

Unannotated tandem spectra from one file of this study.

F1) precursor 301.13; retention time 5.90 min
50.43 ... 6
57.03 ... 59
59.01 ... 7
68.35 ... 9
69.03 ... 14
72.99 ... 11
87.65 ... 8
89.60 ... 7
98.00 ... 7
108.02 ... 10
124.14 ... 8
125.99 ... 38
127.87 ... 8
132.00 ... 6
153.13 ... 8
155.14 ... 16
167.14 ... 32
169.16 ... 13
185.15 ... 9
187.00 ... 8
213.06 ... 10
214.06 ... 56
221.29 ... 11
224.05 ... 10
225.05 ... 47
241.05 ... 100
242.06 ... 76

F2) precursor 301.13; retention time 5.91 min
57.03 ... 15
69.03 ... 9
71.05 ... 2
72.99 ... 3
113.10 ... 6
125.99 ... 2
127.11 ... 25
139.11 ... 8
149.13 ... 14
151.15 ... 18
153.13 ... 4
164.93 ... 3
167.14 ... 9
169.16 ... 30
177.02 ... 9
183.14 ... 2
185.15 ... 22
195.14 ... 67
211.13 ... 3
217.36 ... 4
217.38 ... 4
239.13 ... 100
242.06 ... 56
257.05 ... 3
257.08 ... 48
301.13 ... 8

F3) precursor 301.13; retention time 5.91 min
57.03 ... 21
69.03 ... 12
72.99 ... 5
98.00 ... 3
103.00 ... 4
123.04 ... 3
125.99 ... 13
127.11 ... 12
139.11 ... 3
149.13 ... 5
151.15 ... 8
153.13 ... 2
155.14 ... 4
167.14 ... 31
169.16 ... 36
171.14 ... 3
177.02 ... 10
183.14 ... 3
185.15 ... 24
192.91 ... 2
195.14 ... 25
211.13 ... 8
221.30 ... 4
224.05 ... 3
239.13 ... 34
241.05 ... 14
242.06 ... 100
257.08 ... 14

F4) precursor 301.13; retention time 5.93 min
57.03 ... 22
63.61 ... 3
69.03 ... 10
72.99 ... 4
98.00 ... 3
103.00 ... 3
113.10 ... 3
125.99 ... 13
127.11 ... 16
139.11 ... 4
149.13 ... 5
151.15 ... 8
153.13 ... 5
164.93 ... 4
167.14 ... 33
169.16 ... 41
177.02 ... 11
185.15 ... 30
195.14 ... 20
211.13 ... 3
214.06 ... 3
221.29 ... 3
224.05 ... 3
239.13 ... 41
241.05 ... 13
242.06 ... 100
257.08 ... 21
275.37 ... 3

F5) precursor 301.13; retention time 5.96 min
57.03 ... 24
69.03 ... 10
72.99 ... 3
98.00 ... 2
103.00 ... 4
107.12 ... 2
108.02 ... 4
113.10 ... 3
123.04 ... 3
125.99 ... 11
127.11 ... 14
149.13 ... 5
151.15 ... 5
153.13 ... 4
155.14 ... 4
167.14 ... 36
169.16 ... 42
171.14 ... 3
177.02 ... 12
184.05 ... 2
185.15 ... 27
195.14 ... 27
211.13 ... 4
225.06 ... 4
239.13 ... 38
241.05 ... 15
242.06 ... 100
257.08 ... 19

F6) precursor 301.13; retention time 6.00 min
57.03 ... 18
69.03 ... 13
72.99 ... 2
113.10 ... 7
125.10 ... 2
125.99 ... 2
127.11 ... 18
139.11 ... 7
149.13 ... 12
151.15 ... 15
153.13 ... 4
167.14 ... 10
169.16 ... 35
171.14 ... 3
177.02 ... 6
185.15 ... 24
195.14 ... 74
211.13 ... 3
217.36 ... 6
239.10 ... 2
239.13 ... 100
239.16 ... 2
242.06 ... 48
257.08 ... 39
301.13 ... 8

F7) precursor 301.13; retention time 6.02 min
57.03 ... 30
69.03 ... 6
69.91 ... 3
72.99 ... 6
77.06 ... 3
77.21 ... 3
108.02 ... 5
122.64 ... 3
125.99 ... 25
127.11 ... 7
130.74 ... 3
151.15 ... 4
153.13 ... 12
155.14 ... 6
165.13 ... 6
167.14 ... 38
169.16 ... 39
171.14 ... 13
177.02 ... 12
185.15 ... 33
195.14 ... 15
211.13 ... 11
214.06 ... 12
225.06 ... 3
239.13 ... 21
241.05 ... 24
242.06 ... 100
257.08 ... 4

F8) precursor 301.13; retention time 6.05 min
57.03 ... 32
69.03 ... 16
72.99 ... 12
93.73 ... 3
98.00 ... 4
123.04 ... 4
125.99 ... 25
127.11 ... 6
149.13 ... 3
151.15 ... 6
153.13 ... 3
155.14 ... 11
167.14 ... 43
169.16 ... 46
171.14 ... 6
177.02 ... 6
183.14 ... 6
185.15 ... 33
195.14 ... 19
211.13 ... 10
214.06 ... 6
221.29 ... 3
221.31 ... 3
225.06 ... 5
239.13 ... 28
241.05 ... 23
242.06 ... 100
257.08 ... 6

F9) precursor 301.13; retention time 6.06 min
51.33 ... 8
57.03 ... 80
69.03 ... 37
81.37 ... 8
81.62 ... 8
88.57 ... 8
90.09 ... 7
98.00 ... 9
102.40 ... 8
108.02 ... 13
125.99 ... 59
136.39 ... 8
136.93 ... 14
155.14 ... 9
167.14 ... 52
169.16 ... 28
183.14 ... 8
185.15 ... 18
214.06 ... 49
221.30 ... 15
224.05 ... 12
225.06 ... 33
241.05 ... 100
241.14 ... 8
242.06 ... 67
270.01 ... 8

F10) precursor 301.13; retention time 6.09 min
57.03 ... 71
59.01 ... 9
69.03 ... 42
72.99 ... 17
79.72 ... 9
79.97 ... 10
81.53 ... 10
90.22 ... 8
98.00 ... 13
103.45 ... 10
104.66 ... 9
105.03 ... 16
108.02 ... 10
125.99 ... 33
136.93 ... 18
155.14 ... 9
167.14 ... 14
177.69 ... 8
185.86 ... 10
213.05 ... 27
214.06 ... 41
225.05 ... 40
241.05 ... 100
242.06 ... 20

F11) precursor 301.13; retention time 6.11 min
57.03 ... 28
69.03 ... 16
72.99 ... 5
83.05 ... 3
99.08 ... 3
103.00 ... 3
113.10 ... 10
125.99 ... 12
127.11 ... 32
139.11 ... 9
149.13 ... 14
151.15 ... 14
153.13 ... 3
164.93 ... 4
167.14 ... 26
169.16 ... 58
171.14 ... 5
177.02 ... 5
183.14 ... 3
185.15 ... 42
195.14 ... 71
211.13 ... 9
213.15 ... 4
217.37 ... 7
239.13 ... 100
242.03 ... 4
242.06 ... 77
257.08 ... 37

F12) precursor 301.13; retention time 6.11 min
53.66 ... 7
57.03 ... 64
69.03 ... 48
69.19 ... 9
75.01 ... 9
76.66 ... 8
108.02 ... 16
125.99 ... 37
134.27 ... 9
136.93 ... 10
139.93 ... 8
148.46 ... 10
155.14 ... 18
167.14 ... 19
180.07 ... 8
209.32 ... 8
213.05 ... 12
214.06 ... 51
221.29 ... 12
224.05 ... 8
225.05 ... 18
241.05 ... 100
242.06 ... 16

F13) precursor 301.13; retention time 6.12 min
57.03 ... 30
69.03 ... 20
72.99 ... 5
98.00 ... 5
103.00 ... 5
125.99 ... 38
127.11 ... 14
136.93 ... 4
149.13 ... 4
151.15 ... 5
153.13 ... 7
155.14 ... 7
164.93 ... 4
165.13 ... 6
167.14 ... 56
169.16 ... 46
171.14 ... 13
177.02 ... 4
183.14 ... 6
185.15 ... 34
195.14 ... 20
211.13 ... 7
214.06 ... 12
225.06 ... 5
239.13 ... 32
241.05 ... 24
242.06 ... 100
257.08 ... 7

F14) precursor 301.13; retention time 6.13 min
57.03 ... 73
63.88 ... 7
69.03 ... 39
105.03 ... 15
107.05 ... 12
108.02 ... 14
125.99 ... 45
144.93 ... 8
153.13 ... 11
165.13 ... 11
167.14 ... 17
169.16 ... 10
213.05 ... 32
214.06 ... 40
218.56 ... 8
221.30 ... 10
225.05 ... 40
241.05 ... 100
242.06 ... 29
247.81 ... 8
248.73 ... 8

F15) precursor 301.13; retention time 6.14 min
57.03 ... 36
59.01 ... 4
69.03 ... 24
72.99 ... 14
97.13 ... 3
98.00 ... 6
103.00 ... 4
125.99 ... 31
127.11 ... 8
141.08 ... 4
149.13 ... 8
153.13 ... 7
155.14 ... 6
165.13 ... 6
167.14 ... 55
169.16 ... 40
171.14 ... 12
177.02 ... 6
183.14 ... 5
185.15 ... 35
195.14 ... 33
211.13 ... 12
214.06 ... 7
221.30 ... 4
239.13 ... 39
241.05 ... 27
242.06 ... 100
257.08 ... 6

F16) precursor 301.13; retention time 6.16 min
57.03 ... 95
69.03 ... 36
72.99 ... 11
75.01 ... 9
98.00 ... 15
107.05 ... 11
108.02 ... 17
112.80 ... 8
125.10 ... 9
125.99 ... 61
155.14 ... 18
165.75 ... 9
167.14 ... 27
171.14 ... 11
213.05 ... 18
214.06 ... 54
221.30 ... 10
224.05 ... 10
225.05 ... 16
241.05 ... 100
242.06 ... 17

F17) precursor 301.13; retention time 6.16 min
56.20 ... 2
57.03 ... 25
69.03 ... 16
71.05 ... 3
72.99 ... 4
78.41 ... 2
83.05 ... 3
113.10 ... 10
125.99 ... 9
127.11 ... 32
139.11 ... 10
149.13 ... 15
151.15 ... 20
153.13 ... 4
165.13 ... 3
167.14 ... 26
169.16 ... 64
171.14 ... 11
177.02 ... 5
183.14 ... 3
185.15 ... 40
195.14 ... 72
211.13 ... 11
217.36 ... 8
239.13 ... 100
242.06 ... 68
257.08 ... 34
301.13 ... 3

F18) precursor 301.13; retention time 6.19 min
57.03 ... 32
69.03 ... 27
72.99 ... 9
98.00 ... 6
103.00 ... 5
112.48 ... 4
125.99 ... 34
127.11 ... 15
149.13 ... 7
151.15 ... 5
153.13 ... 5
155.14 ... 8
167.01 ... 4
167.14 ... 66
169.16 ... 54
171.14 ... 8
177.02 ... 7
183.14 ... 5
185.15 ... 45
195.14 ... 24
211.13 ... 15
214.06 ... 5
221.30 ... 6
225.05 ... 6
239.13 ... 43
241.05 ... 24
242.06 ... 100
257.08 ... 7

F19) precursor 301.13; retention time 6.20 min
57.03 ... 100
62.58 ... 10
65.59 ... 10
69.03 ... 56
72.99 ... 10
74.43 ... 11
79.49 ... 11
82.44 ... 11
89.72 ... 10
98.00 ... 24
119.70 ... 12
122.67 ... 12
126.00 ... 58
155.14 ... 14
165.13 ... 12
167.14 ... 27
197.06 ... 16
212.19 ... 11
213.06 ... 19
214.06 ... 60
220.41 ... 11
221.30 ... 20
224.05 ... 11
225.06 ... 51
241.05 ... 83
242.06 ... 22
254.80 ... 11

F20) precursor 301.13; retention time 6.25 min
57.03 ... 36
69.03 ... 21
72.99 ... 6
75.01 ... 5
98.00 ... 7
103.00 ... 4
105.36 ... 4
108.02 ... 5
125.99 ... 34
127.11 ... 15
149.13 ... 5
151.15 ... 6
153.13 ... 8
155.14 ... 8
167.14 ... 62
169.16 ... 58
171.14 ... 16
177.02 ... 8
183.14 ... 17
185.15 ... 41
195.14 ... 27
211.13 ... 14
214.06 ... 6
225.06 ... 7
239.13 ... 39
241.05 ... 30
242.06 ... 100
257.08 ... 7

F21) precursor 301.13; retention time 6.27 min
51.27 ... 7
51.93 ... 8
52.13 ... 9
57.03 ... 83
59.73 ... 7
59.76 ... 7
69.03 ... 36
72.99 ... 16
93.70 ... 8
99.58 ... 8
105.02 ... 10
105.15 ... 10
108.02 ... 15
125.99 ... 45
138.36 ... 8
138.84 ... 7
153.13 ... 16
155.14 ... 16
167.14 ... 35
169.16 ... 12
213.05 ... 12
214.06 ... 17
221.28 ... 10
225.06 ... 17
241.05 ... 100
242.06 ... 15

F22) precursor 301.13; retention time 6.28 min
57.03 ... 50
69.03 ... 26
72.99 ... 9
73.03 ... 5
98.00 ... 10
103.00 ... 6
125.99 ... 47
127.11 ... 10
129.23 ... 5
134.16 ... 6
151.15 ... 5
153.13 ... 7
155.14 ... 9
165.13 ... 5
167.14 ... 74
169.16 ... 65
171.14 ... 16
177.02 ... 6
183.14 ... 6
185.15 ... 52
186.42 ... 5
195.14 ... 26
211.13 ... 15
214.06 ... 8
225.05 ... 5
239.13 ... 44
241.05 ... 28
242.06 ... 100

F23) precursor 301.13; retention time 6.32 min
54.43 ... 10
57.03 ... 100
57.32 ... 9
69.03 ... 60
72.49 ... 9
72.99 ... 16
75.01 ... 11
87.62 ... 10
98.00 ... 15
108.02 ... 19
125.99 ... 97
128.30 ... 12
153.13 ... 11
155.14 ... 23
165.13 ... 11
167.14 ... 40
213.05 ... 20
214.06 ... 51
224.94 ... 10
225.06 ... 14
237.91 ... 11
241.05 ... 100
242.06 ... 13

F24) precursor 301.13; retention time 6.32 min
57.03 ... 22
59.01 ... 3
69.03 ... 15
72.99 ... 4
113.10 ... 8
125.99 ... 8
127.11 ... 27
139.11 ... 9
149.13 ... 13
151.15 ... 14
153.13 ... 3
155.14 ... 3
167.14 ... 23
169.16 ... 53
171.14 ... 7
177.02 ... 4
183.14 ... 3
185.15 ... 41
195.14 ... 77
211.13 ... 12
213.15 ... 4
217.36 ... 3
217.38 ... 5
239.13 ... 100
242.06 ... 43
242.08 ... 3
257.08 ... 20
301.13 ... 4

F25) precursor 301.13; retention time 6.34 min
57.03 ... 100
64.00 ... 12
68.58 ... 10
69.03 ... 49
72.99 ... 17
79.62 ... 11
98.00 ... 43
108.02 ... 13
125.99 ... 64
151.11 ... 13
153.13 ... 16
155.14 ... 43
165.13 ... 16
167.14 ... 18
169.16 ... 13
197.06 ... 24
213.06 ... 10
214.06 ... 51
225.06 ... 21
241.05 ... 83
242.06 ... 21

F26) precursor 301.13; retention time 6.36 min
53.45 ... 12
57.03 ... 100
69.03 ... 50
69.04 ... 10
72.99 ... 11
74.08 ... 11
91.67 ... 10
98.00 ... 25
112.52 ... 10
118.21 ... 11
125.99 ... 63
153.13 ... 14
155.14 ... 47
165.13 ... 12
167.14 ... 25
213.05 ... 17
214.06 ... 48
225.06 ... 24
241.05 ... 85
242.06 ... 16

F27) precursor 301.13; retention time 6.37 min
57.03 ... 53
69.03 ... 25
72.99 ... 8
98.00 ... 5
103.00 ... 5
125.99 ... 35
127.11 ... 18
134.73 ... 5
149.13 ... 8
153.13 ... 9
155.14 ... 16
165.13 ... 5
167.14 ... 64
169.16 ... 79
171.14 ... 16
173.81 ... 6
177.02 ... 5
183.14 ... 9
185.15 ... 48
195.14 ... 31
199.13 ... 5
211.13 ... 7
214.06 ... 6
221.29 ... 5
239.13 ... 39
241.05 ... 20
242.06 ... 100
257.08 ... 6

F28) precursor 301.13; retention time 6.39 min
57.03 ... 96
69.03 ... 44
71.50 ... 9
72.99 ... 20
98.00 ... 16
104.79 ... 10
107.59 ... 9
125.99 ... 63
129.50 ... 9
130.55 ... 10
131.12 ... 9
136.93 ... 15
138.48 ... 10
153.13 ... 13
155.14 ... 43
165.13 ... 16
167.14 ... 16
169.16 ... 12
197.27 ... 10
213.05 ... 19
214.06 ... 43
221.30 ... 18
224.05 ... 11
225.06 ... 18
230.24 ... 10
241.05 ... 100
242.06 ... 24
268.83 ... 9

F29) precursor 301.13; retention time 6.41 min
57.03 ... 100
68.61 ... 7
69.03 ... 40
72.99 ... 15
76.57 ... 8
98.00 ... 12
105.03 ... 10
113.47 ... 11
118.11 ... 8
125.99 ... 58
153.13 ... 13
155.14 ... 15
165.13 ... 29
167.14 ... 44
169.16 ... 13
177.23 ... 8
214.06 ... 18
221.30 ... 16
225.05 ... 32
241.05 ... 74
242.06 ... 12

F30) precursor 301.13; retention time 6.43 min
53.98 ... 9
57.03 ... 100
62.19 ... 9
65.51 ... 9
69.03 ... 46
72.99 ... 16
75.01 ... 15
96.83 ... 9
98.00 ... 14
125.99 ... 70
153.13 ... 11
155.14 ... 21
167.14 ... 19
185.15 ... 16
213.06 ... 12
214.06 ... 34
221.31 ... 12
224.05 ... 14
225.06 ... 15
241.05 ... 85

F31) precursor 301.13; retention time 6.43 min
57.03 ... 27
69.03 ... 13
72.99 ... 8
98.00 ... 3
113.10 ... 4
125.10 ... 3
125.99 ... 13
127.11 ... 33
139.11 ... 8
149.13 ... 15
151.15 ... 17
153.13 ... 8
155.14 ... 2
167.14 ... 23
169.16 ... 57
171.14 ... 8
177.02 ... 4
183.14 ... 3
185.15 ... 40
195.14 ... 71
211.13 ... 11
213.15 ... 3
217.37 ... 7
239.13 ... 100
239.16 ... 3
242.06 ... 42
257.08 ... 20
301.13 ... 3

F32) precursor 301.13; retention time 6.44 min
54.53 ... 4
57.03 ... 59
69.03 ... 28
72.99 ... 10
75.01 ... 5
98.00 ... 12
103.00 ... 7
113.10 ... 5
116.93 ... 6
125.99 ... 56
127.11 ... 27
149.13 ... 8
153.13 ... 9
155.14 ... 11
165.13 ... 7
167.14 ... 91
169.16 ... 83
171.14 ... 20
183.14 ... 8
185.15 ... 73
195.14 ... 38
211.13 ... 8
214.06 ... 7
221.30 ... 9
239.13 ... 59
241.05 ... 28
242.06 ... 100

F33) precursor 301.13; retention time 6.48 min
57.00 ... 10
57.03 ... 100
68.67 ... 12
69.03 ... 50
72.99 ... 20
73.61 ... 12
75.01 ... 16
92.81 ... 10
98.00 ... 17
107.05 ... 13
108.02 ... 14
125.99 ... 82
150.97 ... 12
153.13 ... 21
155.14 ... 48
165.13 ... 14
165.23 ... 11
167.14 ... 21
214.06 ... 26
221.29 ... 16
225.05 ... 25
241.05 ... 99
242.06 ... 20
270.66 ... 11

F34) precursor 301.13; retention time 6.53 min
57.03 ... 62
69.03 ... 21
72.99 ... 20
75.01 ... 5
98.00 ... 11
103.00 ... 9
125.99 ... 47
127.11 ... 23
149.13 ... 10
151.15 ... 9
153.13 ... 12
155.14 ... 12
165.13 ... 20
167.14 ... 95
169.16 ... 92
171.14 ... 11
177.02 ... 6
183.14 ... 21
185.15 ... 60
195.14 ... 26
196.67 ... 5
206.45 ... 6
211.13 ... 23
221.29 ... 6
225.06 ... 11
239.13 ... 49
241.05 ... 24
242.06 ... 100

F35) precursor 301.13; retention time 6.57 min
57.03 ... 100
58.48 ... 12
69.03 ... 47
72.99 ... 20
108.02 ... 18
116.85 ... 11
116.93 ... 15
118.77 ... 13
125.99 ... 73
137.35 ... 13
153.13 ... 23
155.14 ... 18
167.14 ... 25
185.15 ... 15
213.06 ... 18
214.06 ... 21
221.28 ... 14
221.31 ... 14
225.05 ... 14
237.24 ... 13
241.05 ... 81
242.06 ... 18
286.84 ... 13

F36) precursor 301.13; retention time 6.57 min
57.03 ... 24
66.31 ... 3
69.03 ... 15
72.99 ... 4
83.05 ... 3
113.10 ... 9
113.45 ... 3
116.93 ... 3
125.99 ... 11
127.11 ... 26
130.82 ... 2
139.11 ... 10
149.13 ... 14
151.15 ... 19
153.13 ... 4
161.44 ... 2
167.14 ... 22
169.16 ... 51
171.14 ... 4
183.14 ... 3
185.15 ... 39
195.14 ... 71
211.13 ... 9
217.38 ... 8
239.13 ... 100
242.06 ... 39
257.08 ... 20
301.13 ... 4

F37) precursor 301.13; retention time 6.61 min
50.40 ... 9
52.34 ... 10
54.48 ... 9
56.58 ... 10
57.03 ... 15
57.03 ... 100
64.43 ... 12
66.11 ... 11
69.03 ... 42
70.80 ... 11
72.99 ... 11
76.79 ... 10
93.21 ... 10
97.20 ... 10
104.08 ... 11
116.93 ... 19
125.99 ... 44
153.13 ... 12
155.14 ... 13
164.02 ... 13
167.14 ... 17
208.19 ... 14
221.31 ... 18
241.05 ... 61
242.06 ... 20
255.49 ... 12

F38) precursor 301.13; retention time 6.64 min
57.03 ... 95
67.73 ... 13
68.76 ... 12
69.03 ... 52
72.99 ... 14
83.62 ... 13
89.94 ... 14
90.81 ... 13
90.83 ... 14
98.00 ... 22
106.68 ... 13
116.93 ... 23
125.99 ... 100
147.32 ... 14
153.13 ... 20
155.14 ... 50
167.14 ... 32
196.19 ... 14
214.06 ... 51
221.30 ... 17
223.11 ... 18
225.05 ... 21
241.05 ... 69
242.06 ... 17

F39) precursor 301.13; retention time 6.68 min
57.03 ... 100
62.84 ... 14
69.03 ... 47
72.99 ... 21
92.69 ... 14
114.14 ... 14
116.93 ... 31
125.99 ... 58
145.72 ... 18
153.13 ... 17
155.14 ... 23
167.14 ... 30
214.06 ... 24
221.30 ... 17
221.89 ... 17
224.05 ... 21
241.05 ... 98

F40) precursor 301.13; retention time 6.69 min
53.33 ... 6
57.03 ... 46
69.03 ... 27
72.99 ... 14
87.25 ... 6
103.00 ... 8
116.93 ... 10
119.67 ... 7
124.13 ... 6
125.99 ... 61
127.11 ... 16
149.13 ... 9
153.13 ... 15
167.14 ... 87
169.16 ... 75
171.14 ... 11
183.14 ... 9
185.15 ... 63
195.14 ... 39
211.13 ... 14
213.31 ... 9
221.29 ... 8
232.38 ... 7
239.13 ... 56
241.05 ... 28
242.06 ... 100
291.56 ... 8

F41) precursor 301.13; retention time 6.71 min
51.14 ... 7
55.35 ... 6
57.03 ... 56
66.01 ... 6
69.03 ... 30
72.99 ... 14
75.62 ... 6
98.00 ... 9
116.93 ... 26
125.99 ... 44
127.11 ... 28
155.14 ... 10
167.14 ... 96
169.16 ... 70
171.14 ... 7
183.14 ... 10
185.15 ... 59
195.14 ... 28
211.13 ... 15
214.06 ... 12
221.28 ... 8
221.31 ... 9
239.13 ... 38
241.05 ... 14
242.06 ... 100
249.05 ... 7
297.30 ... 8

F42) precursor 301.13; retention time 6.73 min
51.02 ... 19
52.37 ... 16
53.87 ... 15
57.03 ... 97
69.03 ... 31
104.75 ... 16
105.53 ... 16
107.47 ... 17
116.93 ... 38
117.75 ... 15
125.99 ... 71
132.07 ... 18
165.13 ... 19
167.14 ... 36
209.75 ... 18
213.05 ... 18
214.06 ... 38
221.30 ... 22
225.05 ... 19
241.05 ... 100
242.06 ... 16

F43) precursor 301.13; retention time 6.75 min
57.03 ... 85
67.29 ... 24
69.03 ... 36
71.34 ... 22
72.99 ... 25
87.72 ... 23
95.33 ... 20
110.11 ... 22
116.93 ... 35
125.99 ... 45
130.79 ... 22
171.14 ... 28
213.05 ... 28
214.06 ... 39
221.30 ... 35
241.05 ... 100

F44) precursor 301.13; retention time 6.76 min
57.03 ... 41
63.62 ... 8
69.03 ... 16
72.99 ... 11
94.39 ... 6
102.53 ... 6
116.05 ... 6
116.93 ... 15
125.99 ... 39
127.11 ... 9
134.76 ... 7
153.13 ... 9
155.14 ... 10
156.18 ... 7
167.14 ... 56
169.16 ... 58
171.14 ... 11
183.14 ... 10
185.15 ... 53
195.14 ... 17
199.94 ... 7
239.13 ... 51
241.05 ... 29
242.06 ... 100
257.08 ... 8
298.00 ... 7

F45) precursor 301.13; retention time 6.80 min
53.90 ... 7
57.03 ... 36
69.03 ... 14
101.53 ... 6
116.93 ... 14
125.99 ... 39
127.11 ... 10
153.13 ... 9
155.14 ... 13
156.45 ... 7
167.14 ... 70
169.16 ... 56
171.14 ... 12
185.15 ... 44
195.14 ... 29
211.13 ... 11
214.06 ... 11
221.30 ... 10
239.13 ... 40
241.05 ... 12
242.06 ... 100

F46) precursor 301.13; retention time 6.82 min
53.48 ... 15
57.03 ... 87
67.36 ... 16
68.12 ... 18
69.03 ... 40
88.72 ... 18
93.79 ... 16
108.02 ... 19
116.93 ... 33
125.99 ... 25
135.79 ... 15
150.78 ... 15
154.14 ... 17
213.05 ... 21
214.06 ... 61
221.30 ... 25
225.05 ... 26
241.05 ... 100
242.06 ... 21
282.79 ... 16
288.73 ... 16

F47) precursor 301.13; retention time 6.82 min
54.10 ... 4
57.03 ... 34
60.37 ... 5
69.03 ... 8
72.99 ... 7
96.92 ... 4
112.31 ... 4
116.93 ... 9
125.99 ... 10
127.11 ... 36
139.11 ... 5
149.13 ... 19
150.06 ... 4
151.15 ... 23
153.13 ... 5
153.92 ... 5
167.14 ... 22
169.16 ... 61
171.14 ... 7
177.02 ... 6
185.15 ... 48
195.14 ... 68
211.13 ... 9
217.37 ... 21
227.27 ... 4
239.13 ... 100
242.06 ... 78
257.08 ... 35

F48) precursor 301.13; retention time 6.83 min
54.74 ... 6
57.03 ... 37
59.96 ... 6
69.03 ... 12
75.00 ... 7
79.13 ... 7
104.32 ... 7
115.21 ... 6
116.93 ... 8
125.99 ... 30
127.11 ... 10
137.36 ... 7
153.13 ... 10
167.14 ... 50
169.16 ... 47
185.15 ... 29
195.14 ... 30
225.06 ... 9
239.13 ... 12
241.05 ... 16
242.06 ... 100

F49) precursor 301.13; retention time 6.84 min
54.79 ... 15
57.03 ... 35
64.40 ... 16
69.03 ... 25
69.37 ... 18
78.55 ... 16
89.49 ... 15
96.49 ... 15
98.00 ... 20
116.93 ... 22
125.57 ... 16
173.29 ... 18
193.30 ... 18
214.06 ... 27
218.41 ... 16
225.27 ... 18
238.46 ... 17
241.05 ... 100
242.06 ... 24

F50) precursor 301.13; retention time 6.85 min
57.03 ... 26
61.94 ... 6
69.03 ... 8
89.31 ... 6
113.10 ... 10
116.93 ... 8
127.11 ... 35
128.23 ... 6
151.15 ... 10
167.14 ... 31
169.16 ... 60
171.14 ... 6
177.02 ... 8
185.15 ... 34
194.21 ... 5
195.14 ... 71
217.37 ... 24
239.13 ... 100
242.06 ... 75
257.08 ... 38
272.46 ... 6

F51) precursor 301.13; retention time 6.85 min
57.03 ... 16
58.06 ... 6
63.16 ... 7
64.75 ... 6
66.69 ... 7
125.99 ... 10
127.11 ... 12
167.14 ... 42
169.16 ... 57
171.14 ... 9
185.15 ... 39
195.14 ... 28
211.13 ... 8
221.30 ... 9
239.13 ... 45
241.05 ... 12
242.06 ... 100
257.08 ... 27
259.35 ... 8
289.21 ... 8
